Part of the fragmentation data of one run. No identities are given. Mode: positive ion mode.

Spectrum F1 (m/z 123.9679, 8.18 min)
83.062 100
84.042 24
84.056 30
100.952 36
107.061 40
121.968 32

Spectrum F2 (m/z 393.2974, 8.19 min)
114.133 7
149.024 34
150.027 10
167.035 24
191.054 7
221.112 10
279.163 13
296.255 8
320.267 9
325.131 11
337.105 37
377.320 17
391.197 9
393.295 100

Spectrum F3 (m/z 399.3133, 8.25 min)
88.113 6
175.918 6
248.895 7
268.053 6
272.936 6
321.322 7
338.075 7
338.105 11
338.332 7
357.998 7
387.009 9
397.294 9
397.319 13
399.308 100

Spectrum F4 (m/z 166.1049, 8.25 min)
83.062 14
84.047 5
85.040 4
118.956 4
124.052 4
124.086 100
125.075 8
132.036 3
133.970 4
142.031 3
148.090 15
149.068 4
149.084 8
150.072 6

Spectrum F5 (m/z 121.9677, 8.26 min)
80.943 1
98.954 1
100.948 1
103.956 2
113.960 1
121.966 100

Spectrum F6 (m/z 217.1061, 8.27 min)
82.946 5
105.031 4
133.075 5
135.075 4
148.941 6
161.012 4
173.066 4
175.056 5
175.099 5
188.119 4
195.985 4
196.099 4
199.086 6
217.104 100

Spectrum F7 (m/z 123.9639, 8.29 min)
82.066 2
83.062 3
100.978 2
107.062 2
123.964 100

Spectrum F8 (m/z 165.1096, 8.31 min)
83.062 16
84.047 6
118.975 3
120.081 7
123.056 4
123.952 4
124.087 100
125.083 16
125.977 5
129.011 4
147.055 3
148.088 17
149.099 3
165.113 68

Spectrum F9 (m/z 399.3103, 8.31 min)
139.075 6
147.015 6
211.096 6
241.939 6
243.942 9
299.162 6
310.099 7
329.102 7
333.941 6
338.330 9
353.130 6
397.224 9
397.297 19
399.310 100

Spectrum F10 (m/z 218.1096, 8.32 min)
90.980 100
105.033 73
113.055 54
134.066 50
135.094 40
160.075 38
161.085 52
173.989 38
175.100 42
178.115 90
185.128 67
190.095 52
201.976 42
215.029 60

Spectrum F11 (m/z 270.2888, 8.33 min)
148.091 84
159.091 69
189.123 100
190.127 91
193.097 69
211.044 69
227.112 62
230.145 62
231.131 78
233.034 91
245.956 81
257.155 72
264.984 78
268.147 87

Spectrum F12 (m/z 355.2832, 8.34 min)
90.981 4
137.073 4
151.110 4
167.006 5
169.083 4
218.914 4
230.144 4
239.243 8
259.180 4
268.122 4
281.916 4
287.152 5
307.845 5
355.287 100

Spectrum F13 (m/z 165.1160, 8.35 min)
81.042 5
83.059 16
84.047 5
107.060 5
119.979 5
121.077 4
124.088 100
125.081 4
148.007 6
148.090 7
149.075 5
150.082 4
152.964 5
165.114 66

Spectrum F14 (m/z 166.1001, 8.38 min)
81.045 3
83.060 6
84.044 5
84.088 2
106.065 2
120.079 3
122.084 5
123.103 3
124.086 66
125.079 9
148.087 18
149.078 5
150.112 2
166.099 100

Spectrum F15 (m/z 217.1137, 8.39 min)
80.949 100
90.965 37
90.981 47
99.082 53
136.073 35
160.085 35
162.994 51
169.118 33
183.070 67
198.101 35

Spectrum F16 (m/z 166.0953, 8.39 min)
81.041 3
83.061 5
84.046 4
84.964 3
98.075 3
107.059 3
124.087 100
125.071 12
125.087 10
126.072 4
126.086 4
148.087 11
149.077 4
150.063 2

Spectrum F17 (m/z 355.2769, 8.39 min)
80.948 28
100.077 26
152.093 32
169.083 28
226.956 27
234.050 46
282.179 27
287.101 35
296.994 35
331.304 28
331.825 31
340.262 27
353.196 100
353.277 69

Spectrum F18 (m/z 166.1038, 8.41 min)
83.024 2
83.062 3
97.077 4
120.081 3
123.094 5
124.088 100
125.079 25
126.053 2
137.079 2
148.086 6
149.085 4
150.064 4
162.012 3

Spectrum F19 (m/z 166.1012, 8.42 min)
84.045 2
107.060 2
122.056 2
123.082 4
124.040 2
124.088 70
125.081 13
136.075 2
137.072 2
137.103 2
148.089 10
149.084 2
151.015 2
166.098 100

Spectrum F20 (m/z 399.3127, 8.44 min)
115.853 6
123.044 6
164.969 6
174.962 5
202.010 5
231.057 6
306.971 6
378.001 10
379.317 5
385.011 5
388.010 6
397.295 12
397.330 6
399.311 100

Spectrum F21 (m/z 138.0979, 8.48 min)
97.076 7
110.071 6
111.092 5
115.953 6
116.971 12
124.946 11
128.033 6
138.101 100

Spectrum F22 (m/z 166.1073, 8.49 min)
82.022 2
83.060 13
84.045 4
85.039 4
120.084 3
121.973 2
123.094 2
124.087 100
125.086 15
126.079 6
143.996 2
148.060 2
148.084 4
151.097 2

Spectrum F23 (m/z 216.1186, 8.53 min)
105.032 52
111.068 43
117.058 47
135.091 33
135.117 33
147.118 29
148.097 43
151.940 47
158.966 41
159.092 38
160.092 59
162.099 34
172.083 100
199.083 43

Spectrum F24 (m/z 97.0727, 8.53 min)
96.056 6
97.011 5
97.076 100

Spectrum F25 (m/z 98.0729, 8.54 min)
80.939 6
96.010 9
98.070 100

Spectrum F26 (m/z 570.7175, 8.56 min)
81.034 11
135.003 7
137.090 7
216.987 8
247.836 7
248.171 11
255.126 9
337.102 9
371.243 8
445.974 8
524.951 8
551.438 7
568.424 9
570.725 100

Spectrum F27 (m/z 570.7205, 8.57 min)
117.089 18
157.101 7
175.135 6
186.126 9
226.951 6
302.211 5
337.094 9
342.729 6
342.764 6
430.293 6
567.371 6
568.366 8
568.433 7
570.723 100

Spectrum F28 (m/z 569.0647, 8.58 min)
81.032 77
82.038 44
117.090 47
175.131 99
191.021 53
215.148 100
226.916 46
233.177 59
247.828 57
282.276 47
365.135 58
368.960 42
380.747 51
566.833 47

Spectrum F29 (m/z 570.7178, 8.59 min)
81.031 10
117.092 6
175.132 4
233.173 4
247.825 4
273.178 4
303.212 3
337.094 3
351.241 4
363.914 3
371.215 3
480.856 3
564.083 4
570.721 100

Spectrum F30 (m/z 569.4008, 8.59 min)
81.032 100
117.093 48
139.078 31
186.121 73
215.146 46
226.953 72
233.173 64
244.162 47
286.857 38
331.213 27
337.105 79
566.338 46
566.573 54
567.335 29

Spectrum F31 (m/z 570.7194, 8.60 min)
81.032 7
117.090 13
157.102 4
175.132 6
186.124 5
215.146 6
233.174 5
244.167 3
247.827 5
267.176 3
273.187 3
337.106 2
568.359 3
570.720 100

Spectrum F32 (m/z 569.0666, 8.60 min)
81.032 78
99.083 70
117.090 100
175.132 50
215.143 73
226.944 44
253.143 55
262.187 43
273.199 62
310.309 46
337.099 40
371.264 40
380.236 51
566.571 61

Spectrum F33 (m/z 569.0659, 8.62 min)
81.012 23
81.032 22
117.090 57
186.123 100
215.145 44
228.815 26
233.174 27
282.274 25
291.218 33
313.196 25
362.926 27
438.280 23
565.869 23
566.569 39

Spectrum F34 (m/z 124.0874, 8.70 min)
83.059 3
84.054 1
124.087 100

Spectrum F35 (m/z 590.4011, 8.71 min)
101.100 12
185.111 11
218.116 14
244.182 18
310.304 20
337.106 22
369.973 12
429.277 15
571.390 12
587.554 57
588.393 15
588.555 27
588.890 17
590.402 100

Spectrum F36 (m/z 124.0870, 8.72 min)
83.061 3
107.063 1
124.087 100

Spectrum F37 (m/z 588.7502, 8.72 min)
87.045 41
117.091 77
121.105 42
186.126 64
235.133 45
247.832 39
271.097 39
337.111 40
365.133 77
368.958 44
537.256 39
574.576 40
585.188 47
586.049 100

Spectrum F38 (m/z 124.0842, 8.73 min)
83.061 2
107.063 1
116.970 1
121.967 1
124.087 100

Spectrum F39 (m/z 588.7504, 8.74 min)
90.976 56
101.104 44
117.089 77
175.133 80
233.190 46
244.171 100
267.177 56
273.188 54
331.229 80
466.300 46
494.907 46
558.018 54
586.064 64
586.430 52

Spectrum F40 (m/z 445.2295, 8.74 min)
80.949 13
88.049 13
184.885 11
194.072 13
195.966 15
203.000 16
259.032 16
263.946 12
272.975 11
371.165 13
399.232 26
399.268 13
443.237 13
443.333 100

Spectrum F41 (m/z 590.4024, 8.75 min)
81.030 3
117.094 7
175.132 4
186.123 4
244.169 3
247.823 4
305.873 2
327.338 3
494.907 2
587.378 3
587.545 7
588.557 6
588.896 4
590.401 100

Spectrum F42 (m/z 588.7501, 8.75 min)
81.033 67
157.099 67
186.121 100
204.159 35
215.142 38
233.176 86
267.181 53
291.214 36
302.213 61
322.702 38
337.096 38
371.248 48
570.766 36
573.385 44

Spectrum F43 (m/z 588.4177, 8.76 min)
81.030 74
99.080 35
117.088 76
177.133 20
186.124 100
215.145 48
244.162 32
256.167 20
273.190 27
371.246 31
389.250 28
558.020 31
585.419 22
586.048 71

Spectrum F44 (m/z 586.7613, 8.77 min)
81.031 44
117.092 100
175.134 56
186.125 91
233.173 50
244.165 45
255.166 25
273.183 52
305.879 27
313.200 27
337.104 39
371.233 30
487.322 29
558.012 26

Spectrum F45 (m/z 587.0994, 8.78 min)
81.031 63
99.080 22
117.091 100
157.103 32
175.132 61
186.122 87
215.147 28
244.164 37
247.828 51
273.189 36
291.216 38
337.103 35
563.364 25
585.486 24

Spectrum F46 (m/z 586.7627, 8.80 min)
81.031 100
101.096 34
117.090 92
175.127 27
186.124 69
215.148 82
255.151 26
273.185 36
331.226 31
386.962 24
447.288 21
505.343 25
558.015 24
583.388 36

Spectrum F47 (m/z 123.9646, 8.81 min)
83.061 5
84.046 3
123.964 100

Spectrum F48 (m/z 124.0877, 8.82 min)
83.060 2
124.087 100

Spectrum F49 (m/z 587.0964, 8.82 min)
81.032 100
117.092 70
157.104 34
175.133 69
186.123 97
215.146 44
233.177 31
244.169 47
245.172 21
267.178 41
313.201 22
563.374 32
583.390 29
583.901 24

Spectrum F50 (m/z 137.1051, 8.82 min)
93.057 10
95.079 10
97.068 11
108.071 11
120.023 8
120.079 12
125.998 9
137.108 100

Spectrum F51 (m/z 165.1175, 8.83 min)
83.058 21
84.046 3
105.854 4
106.054 3
107.061 11
123.050 3
123.077 4
124.087 100
125.078 16
128.986 3
141.066 3
142.968 3
148.087 21
149.070 6

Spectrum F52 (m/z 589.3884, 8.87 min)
81.032 24
99.081 23
115.074 19
117.091 34
175.130 35
184.894 24
186.126 44
215.142 15
247.989 15
267.176 29
337.099 19
578.409 16
587.551 100
589.389 52

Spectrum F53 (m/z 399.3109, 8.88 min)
123.093 3
137.056 3
181.089 4
239.130 3
280.133 5
299.151 3
321.039 4
337.104 6
338.117 7
347.196 4
378.014 4
397.182 3
397.293 3
399.309 100

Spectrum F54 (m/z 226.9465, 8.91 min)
80.947 5
90.977 100
134.960 6
144.059 5
158.962 25
169.075 5
181.966 10
184.983 5
186.107 5
192.916 5
200.979 8
202.993 4
211.126 5
215.004 5

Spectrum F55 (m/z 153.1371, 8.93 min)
85.071 5
110.072 6
111.056 6
111.093 4
113.106 4
123.887 6
124.085 5
135.047 4
153.138 100

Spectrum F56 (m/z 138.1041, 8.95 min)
96.061 3
97.078 5
98.077 4
99.048 3
111.054 4
115.050 3
116.972 2
121.965 3
126.027 3
138.103 100

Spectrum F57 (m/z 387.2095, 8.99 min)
91.965 13
123.081 20
149.020 13
160.926 17
183.065 16
184.890 39
185.889 16
197.078 14
227.993 14
288.150 13
311.187 16
340.908 16
385.255 100
385.291 93

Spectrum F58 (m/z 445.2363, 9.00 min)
120.992 5
122.063 5
137.096 5
151.071 5
184.883 5
200.115 7
337.008 5
342.181 5
377.198 5
389.163 6
399.236 7
400.245 5
443.335 52
445.236 100

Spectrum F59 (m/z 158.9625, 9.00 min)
90.976 100
97.068 6
99.055 8
114.978 7
121.966 7
125.084 8
135.938 6
135.983 19
144.078 6

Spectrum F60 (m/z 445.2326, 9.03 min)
90.977 6
179.070 7
196.781 5
242.914 7
315.092 6
337.099 6
374.089 6
389.168 15
416.401 7
441.908 6
443.258 7
443.298 20
443.333 59
445.236 100

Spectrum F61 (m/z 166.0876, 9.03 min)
83.061 14
84.044 5
85.042 3
92.967 2
107.050 3
107.065 5
123.095 6
124.086 100
125.083 12
138.101 2
148.087 16
149.062 4
149.082 5
162.967 2

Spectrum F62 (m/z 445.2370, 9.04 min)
132.986 5
135.004 6
149.029 5
255.048 6
259.033 8
287.107 7
316.996 6
371.159 7
389.170 15
391.178 8
400.255 5
443.261 8
443.336 35
445.237 100

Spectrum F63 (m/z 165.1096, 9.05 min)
81.040 3
83.060 11
107.061 11
108.146 3
117.961 3
120.086 5
124.059 4
124.086 100
125.080 14
137.108 4
148.086 24
149.083 8
157.009 4
165.113 77

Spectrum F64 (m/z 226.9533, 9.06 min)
90.977 100
98.044 6
158.964 25
161.017 7
161.961 8
162.993 8
181.975 6
187.109 9
199.063 6
199.987 6
204.016 9
208.086 8
212.108 9
215.020 8

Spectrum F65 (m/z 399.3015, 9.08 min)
133.089 56
145.047 58
152.006 84
155.106 62
170.042 62
173.997 62
184.885 56
263.031 64
279.154 76
295.159 60
330.137 64
377.987 64
380.323 64
397.295 100

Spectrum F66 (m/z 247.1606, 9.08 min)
80.952 4
84.889 6
124.012 5
124.045 4
124.059 4
124.086 100
125.091 14
137.071 5
141.099 5
148.088 9
151.980 5
165.111 4
189.112 10
190.108 4

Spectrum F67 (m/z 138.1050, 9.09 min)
79.022 8
80.949 3
92.050 6
97.086 5
98.061 8
99.088 6
109.077 4
110.074 4
111.058 6
115.965 6
116.971 4
122.062 6
138.102 100

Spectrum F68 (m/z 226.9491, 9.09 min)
90.977 100
108.987 13
117.979 5
118.967 3
158.964 27
159.050 4
159.079 5
161.977 7
184.987 4
185.005 3
186.986 4
203.898 4
204.020 5
211.098 3

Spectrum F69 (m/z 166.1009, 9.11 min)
83.060 8
85.042 3
107.064 5
114.938 3
118.892 3
123.091 9
124.087 100
125.080 21
125.108 4
148.085 3
148.107 3
149.086 8
150.069 3
166.098 94

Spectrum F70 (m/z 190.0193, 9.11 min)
87.978 47
104.007 89
105.001 33
107.059 34
119.070 57
122.070 33
125.077 34
131.029 31
135.055 34
148.088 100
149.080 97
163.108 61
165.981 71
166.975 39

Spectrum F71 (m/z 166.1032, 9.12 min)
83.061 6
84.042 5
107.057 6
108.080 2
120.080 3
123.973 2
124.012 2
124.087 100
124.918 2
125.075 11
126.103 2
137.962 2
148.089 16

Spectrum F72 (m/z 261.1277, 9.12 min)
124.085 3
126.026 12
149.080 2
158.970 5
159.126 4
164.075 3
177.117 8
202.028 3
216.003 3
245.098 3
245.143 3
261.129 100

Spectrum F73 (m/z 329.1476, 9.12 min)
90.975 76
123.041 29
124.083 21
126.025 18
149.060 100
158.962 51
165.116 23
204.017 21
230.076 23
244.056 19
262.936 18
271.157 20
283.150 31
327.251 29

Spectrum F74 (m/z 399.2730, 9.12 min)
104.009 24
184.889 28
190.978 22
192.997 26
226.959 22
233.048 31
284.909 33
337.108 56
378.010 50
397.189 41
397.232 22
397.295 97
397.333 45
399.269 100

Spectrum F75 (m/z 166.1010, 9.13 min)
80.948 2
83.060 8
84.057 4
85.041 2
107.062 4
124.087 62
125.084 8
140.094 2
141.955 2
148.087 9
149.086 5
150.065 4
151.067 2
166.099 100

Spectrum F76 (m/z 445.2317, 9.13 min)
90.975 5
101.070 7
176.140 3
184.898 4
233.020 3
303.120 3
306.216 5
315.098 11
399.234 4
442.471 4
443.238 5
443.283 7
443.336 24
445.235 100

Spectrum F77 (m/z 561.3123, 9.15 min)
152.968 8
162.991 7
184.884 9
310.308 16
322.131 7
337.105 22
422.949 8
426.872 9
517.323 7
546.968 9
559.326 17
559.377 100
559.434 7
559.520 66

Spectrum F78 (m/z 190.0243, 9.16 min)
87.975 100
104.008 77
104.969 36
107.063 35
121.974 29
124.959 32
125.070 69
126.057 26
147.053 74
148.084 77
150.102 36
151.104 57
173.059 32
174.108 35

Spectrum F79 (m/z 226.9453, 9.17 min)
80.948 6
90.977 100
105.032 5
108.988 4
117.980 9
158.963 56
161.966 13
172.994 4
184.021 4
188.997 3
192.911 4
196.110 4
204.999 4
212.129 5

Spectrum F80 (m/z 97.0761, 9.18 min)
96.045 15
97.076 100

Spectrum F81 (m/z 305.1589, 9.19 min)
82.947 6
90.977 8
113.070 10
170.036 6
171.022 7
179.081 6
190.015 6
236.987 7
247.075 8
275.095 6
276.016 6
291.041 6
303.136 7
305.156 100

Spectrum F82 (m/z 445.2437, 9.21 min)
90.963 3
90.977 8
184.891 4
217.007 3
226.966 5
231.045 5
240.075 5
259.034 7
311.159 4
341.208 4
378.975 5
443.259 7
443.338 35
445.239 100

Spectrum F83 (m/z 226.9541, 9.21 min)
80.948 5
90.976 100
91.973 3
110.058 3
127.081 3
127.109 3
133.103 3
139.084 4
158.965 30
173.108 3
182.898 4
202.134 4
212.112 4
226.954 3

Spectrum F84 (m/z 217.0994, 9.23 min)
80.948 100
90.975 37
135.087 13
148.937 10
149.082 17
174.002 17
174.101 11
176.953 11
177.077 14
177.123 11
190.134 14
199.098 12
200.133 12
215.121 14

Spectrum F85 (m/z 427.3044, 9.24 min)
90.974 7
162.996 6
178.901 7
186.891 6
189.102 6
190.980 8
214.164 7
226.954 14
238.850 5
255.093 6
278.051 5
341.138 6
365.136 10
427.306 100

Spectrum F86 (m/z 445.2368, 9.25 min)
116.110 4
158.961 5
179.069 5
195.972 9
275.001 4
315.094 6
333.105 6
371.947 4
389.173 9
398.903 4
399.239 8
443.217 8
443.336 55
445.234 100

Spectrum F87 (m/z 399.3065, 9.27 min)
90.977 3
143.107 3
155.073 3
173.081 3
184.884 3
209.082 5
217.108 4
253.135 4
299.008 3
299.163 6
355.169 3
397.228 4
397.274 4
399.310 100

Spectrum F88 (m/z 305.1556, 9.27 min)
107.087 4
135.005 4
162.998 4
168.032 5
172.031 4
191.033 6
208.077 6
233.119 4
243.158 4
279.023 5
283.034 5
284.055 4
303.136 5
305.155 100

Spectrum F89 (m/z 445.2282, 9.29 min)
124.081 3
177.113 3
179.059 3
188.112 3
194.975 3
212.989 3
225.045 3
233.064 4
259.027 5
331.945 6
389.163 4
399.232 6
443.338 36
445.235 100

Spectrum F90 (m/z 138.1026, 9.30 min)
93.958 5
97.077 8
112.071 4
121.079 8
122.084 6
133.969 7
138.101 100

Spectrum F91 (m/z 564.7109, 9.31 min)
144.084 21
197.114 21
220.939 21
226.948 48
281.296 26
282.277 47
310.306 33
327.344 30
515.313 28
561.320 100
561.364 38
562.268 26
562.337 38
562.400 26

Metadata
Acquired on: impact
Method: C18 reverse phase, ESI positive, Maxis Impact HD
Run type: blank
Data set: Malawi Legume Study
Repository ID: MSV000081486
